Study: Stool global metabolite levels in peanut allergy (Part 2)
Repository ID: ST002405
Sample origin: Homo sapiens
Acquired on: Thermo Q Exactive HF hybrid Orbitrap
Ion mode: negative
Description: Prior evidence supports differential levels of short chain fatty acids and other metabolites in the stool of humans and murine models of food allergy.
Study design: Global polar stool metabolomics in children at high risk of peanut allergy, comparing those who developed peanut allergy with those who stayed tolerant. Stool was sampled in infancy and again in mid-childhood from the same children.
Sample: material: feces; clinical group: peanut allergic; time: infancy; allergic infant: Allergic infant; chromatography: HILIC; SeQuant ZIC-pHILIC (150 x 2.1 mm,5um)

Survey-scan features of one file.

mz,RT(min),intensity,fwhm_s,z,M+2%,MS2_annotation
161.045,11.12,6.7e7,17,1,1,
121.029,11.12,4.6e5,18,1,-,
165.019,11.14,8.3e6,15,1,-,
297.083,11.14,1.9e6,22,1,-,
262.104,11.14,7.3e5,17,1,-,
161.081,11.14,7.0e5,14,-,-,
121.029,11.14,5.0e5,14,1,-,
218.067,11.16,7.0e6,13,1,1,
89.008,11.16,4.5e5,27,-,-,
236.060,11.19,1.1e6,15,1,2,
587.206,11.19,1.1e6,13,1,6,
131.045,11.19,6.4e5,12,-,-,
293.099,11.22,3.9e7,17,1,1,
88.039,11.22,2.6e7,16,1,-,
193.035,11.22,2.1e7,16,1,1,
203.067,11.22,7.9e5,15,1,-,
273.008,11.24,2.1e6,14,1,4,
170.045,11.24,5.9e5,11,-,-,
188.056,11.31,3.9e6,20,1,-,
179.056,11.31,7.4e5,57,-,-,
89.038,11.31,4.6e5,13,-,-,
113.024,11.31,4.2e5,20,1,-,
418.114,11.33,8.3e5,12,1,4,
266.088,11.33,6.4e5,14,1,-,
89.039,11.40,4.1e5,11,-,-,
124.006,11.44,2.0e7,16,1,3,
632.205,11.47,5.0e5,22,1,7,
204.051,11.49,1.3e6,13,1,-,
457.120,11.49,3.9e5,17,1,-,
259.013,11.52,2.6e6,17,1,2,
100.985,11.59,6.1e5,48,-,-,
267.072,11.61,1.5e6,15,-,-,
84.008,11.61,8.1e5,55,1,-,
94.980,11.66,6.0e6,52,-,-,
337.078,11.66,1.1e6,15,1,2,
249.062,11.68,6.5e6,24,1,1,C9H13O8-
225.007,11.71,1.7e6,23,1,3,
348.130,11.71,1.1e6,22,1,1,
243.018,11.71,7.6e5,51,-,-,
528.194,11.71,7.2e5,39,1,-,
462.092,11.71,5.2e5,16,1,2,
146.045,11.74,1.7e7,14,1,-,
131.034,11.74,1.4e6,14,-,-,
152.059,11.74,9.7e5,12,-,-,
250.058,11.77,1.1e6,13,1,-,
262.104,11.77,9.3e5,16,1,-,
174.040,11.85,1.9e7,13,1,-,
187.024,11.90,1.4e6,11,1,-,
147.061,11.90,1.3e6,7,-,-,
146.996,11.90,1.0e6,7,1,-,
102.055,11.93,1.8e7,16,1,-,
116.071,11.96,1.0e7,16,1,-,
89.038,11.96,4.1e5,48,-,-,
265.056,11.98,4.1e5,16,1,-,
147.029,12.01,2.2e8,17,1,1,
132.029,12.01,2.3e7,14,1,-,
87.008,12.01,7.5e5,9,-,-,
154.011,12.01,4.4e5,16,-,-,
146.997,12.03,1.7e6,8,1,-,
156.030,12.03,7.6e5,12,-,-,
137.040,12.03,6.0e5,12,-,-,
308.099,12.06,5.8e5,17,1,-,
74.024,12.09,1.7e6,13,-,-,
632.204,12.09,1.7e6,24,1,7,Glycan 6'-Sialyllactose; C23H39NO19 [M-H]-
214.048,12.11,4.0e5,13,-,-,
104.034,12.14,7.1e6,13,1,-,
608.150,12.14,6.0e5,17,1,7,
173.009,12.18,7.0e6,11,1,1,
117.041,12.20,8.1e5,4,-,-,
116.995,12.25,3.5e6,6,-,-,
260.023,12.25,1.2e6,15,1,5,
487.167,12.25,5.8e5,37,-,-,
89.008,12.25,4.0e5,17,-,-,
73.028,12.27,6.7e6,7,-,-,
382.135,12.27,1.6e6,21,1,-,
117.041,12.32,6.3e6,14,1,-,
116.996,12.32,3.0e6,4,1,-,
147.061,12.32,2.5e6,10,-,-,
146.998,12.32,1.1e6,13,-,-,
116.719,12.32,4.4e5,15,-,-,
73.028,12.34,8.4e6,11,1,-,
117.018,12.39,4.9e8,15,1,1,
99.008,12.39,4.7e6,12,1,-,
146.996,12.39,2.6e6,14,1,-,
295.067,12.39,7.4e5,16,1,-,
139.001,12.39,6.0e5,11,-,-,
129.018,12.41,1.1e7,16,1,-,
303.053,12.41,7.4e5,12,1,-,
103.039,12.41,7.0e5,15,-,-,
835.283,12.43,6.8e5,27,1,21,
101.023,12.43,6.3e5,16,-,-,
334.125,12.43,4.8e5,12,1,-,
147.061,12.45,2.3e6,9,-,-,
117.041,12.47,3.6e6,9,-,-,
116.996,12.47,2.1e6,5,-,-,
116.996,12.47,1.5e6,7,-,-,
116.995,12.52,2.4e6,8,-,-,
88.039,12.61,1.2e6,68,-,-,
308.098,12.61,8.2e5,6,-,-,
116.071,12.61,4.6e5,63,-,-,
147.061,12.63,4.5e5,7,-,-,
294.083,12.65,1.4e6,13,1,-,
173.009,12.65,9.3e5,12,-,-,
191.056,12.71,4.7e5,7,-,-,
161.045,12.76,6.9e6,26,-,-,
341.109,12.76,5.1e6,23,1,-,
179.056,12.78,1.7e6,25,-,-,
101.023,12.78,7.0e5,22,-,-,
259.013,12.84,1.0e7,33,-,-,
103.003,12.95,1.1e7,14,1,-,
260.016,12.95,4.4e5,31,-,-,
90.027,12.97,7.2e5,671,1,3,
193.035,13.09,1.7e7,34,1,-,
132.985,13.11,4.2e5,7,-,-,
997.335,13.14,1.5e6,24,1,13,
498.165,13.14,5.5e5,24,2,-,
133.013,13.20,4.0e7,17,1,1,
115.003,13.20,1.0e6,14,-,-,
132.986,13.23,4.9e5,11,1,-,
133.041,13.27,4.3e5,9,1,-,
544.189,13.31,8.9e5,25,-,-,
353.073,13.40,1.5e7,17,1,-,
355.088,13.40,7.1e6,16,1,2,
674.251,13.40,1.5e6,17,1,-,C26H44NO19-
129.999,13.43,1.2e6,13,-,-,
261.007,13.46,1.7e6,14,1,4,
263.038,13.49,8.3e5,16,1,1,
608.151,13.49,6.7e5,15,1,5,
201.038,13.49,6.2e5,16,1,-,
179.056,13.51,9.0e7,15,1,1,
359.120,13.51,2.8e6,13,1,2,C12H23O12-
185.009,13.51,4.6e5,13,1,-,
179.012,13.53,7.6e5,16,1,6,
191.019,13.53,4.0e5,15,-,-,
215.032,13.56,4.9e5,11,1,28,
242.052,13.58,1.6e6,16,1,-,
152.986,13.58,4.6e5,10,-,-,
235.076,13.60,7.6e5,12,1,-,
182.996,13.62,5.3e5,14,1,3,
213.007,13.74,8.6e5,18,1,-,
341.109,14.00,8.8e6,17,1,1,
706.242,14.13,7.4e5,27,1,-,C26H44NO21-
674.252,14.20,4.1e5,17,1,8,
690.247,14.22,3.4e6,23,1,5,
753.759,14.37,4.9e5,38,2,-,
168.981,14.44,1.3e6,15,1,2,
236.023,14.48,1.2e6,14,1,2,
341.109,14.55,1.4e6,15,1,1,
421.066,14.62,7.7e5,34,1,3,
259.013,14.86,5.9e5,15,1,-,
88.987,14.86,4.8e5,15,-,-,
852.300,14.88,1.7e7,26,1,8,C32H54NO25-
425.646,14.88,1.4e6,23,2,-,
221.030,14.88,9.9e5,11,1,-,
914.299,14.88,7.4e5,22,-,-,
161.045,14.90,1.4e6,34,1,-,
96.959,14.97,1.3e7,14,-,-,
138.970,14.97,4.6e6,10,1,2,
950.265,14.97,5.4e5,12,1,12,
194.927,14.97,5.1e5,7,-,-,
98.955,14.97,4.3e5,12,-,-,
111.008,15.10,1.1e6,16,-,-,
191.019,15.12,5.2e7,19,1,1,
173.009,15.12,2.1e6,14,1,-,
190.973,15.20,4.6e5,12,1,-,
230.999,15.20,3.9e5,17,1,15,
212.989,15.22,4.6e5,17,1,11,
190.971,15.22,4.4e5,8,1,-,
205.035,15.24,5.0e5,13,1,-,
175.024,15.35,4.6e7,17,1,1,
157.013,15.35,2.7e6,16,1,-,
175.066,15.40,4.1e5,17,1,-,
174.983,15.42,4.5e5,13,-,-,
175.066,15.42,4.1e5,9,1,-,
681.241,15.91,1.0e6,24,2,-,
307.151,16.19,5.8e5,44,1,-,
96.969,17.31,7.4e5,340,-,-,
145.097,19.29,3.0e6,21,1,-,
146.965,19.29,4.3e5,47,-,-,
173.104,20.35,6.5e6,27,1,-,
183.112,20.41,5.3e5,21,-,-,
144.975,26.32,4.6e6,41,1,1,
166.957,26.32,3.0e6,28,1,-,
188.939,26.32,1.8e6,27,1,1,
184.967,26.32,1.4e6,27,-,-,
162.959,26.32,1.4e6,25,1,-,
228.932,26.32,7.8e5,28,1,-,
100.985,26.34,8.2e6,44,1,-,
122.967,26.34,2.4e6,28,1,-,
80.011,26.34,4.2e5,32,-,-,
72.969,27.48,5.9e5,7,-,-,
72.969,27.60,1.2e6,7,-,-,
182.931,27.69,1.3e6,39,-,-,
95.985,27.74,2.8e6,31,-,-,
72.969,27.76,1.7e6,16,1,4,
336.817,27.76,4.8e5,19,1,27,
116.958,27.78,1.3e7,32,1,6,
236.861,27.78,3.0e6,22,1,15,
260.906,27.78,1.7e6,22,1,1,
154.915,27.78,1.6e6,22,-,-,
220.887,27.78,1.2e6,30,-,-,
298.861,27.78,6.1e5,19,1,19,
160.949,27.80,1.5e7,31,1,7,
198.905,27.80,4.8e6,26,-,-,
200.903,27.80,5.2e5,22,1,3,
139.975,27.82,5.0e6,31,1,4,
138.941,27.82,6.9e5,43,1,5,
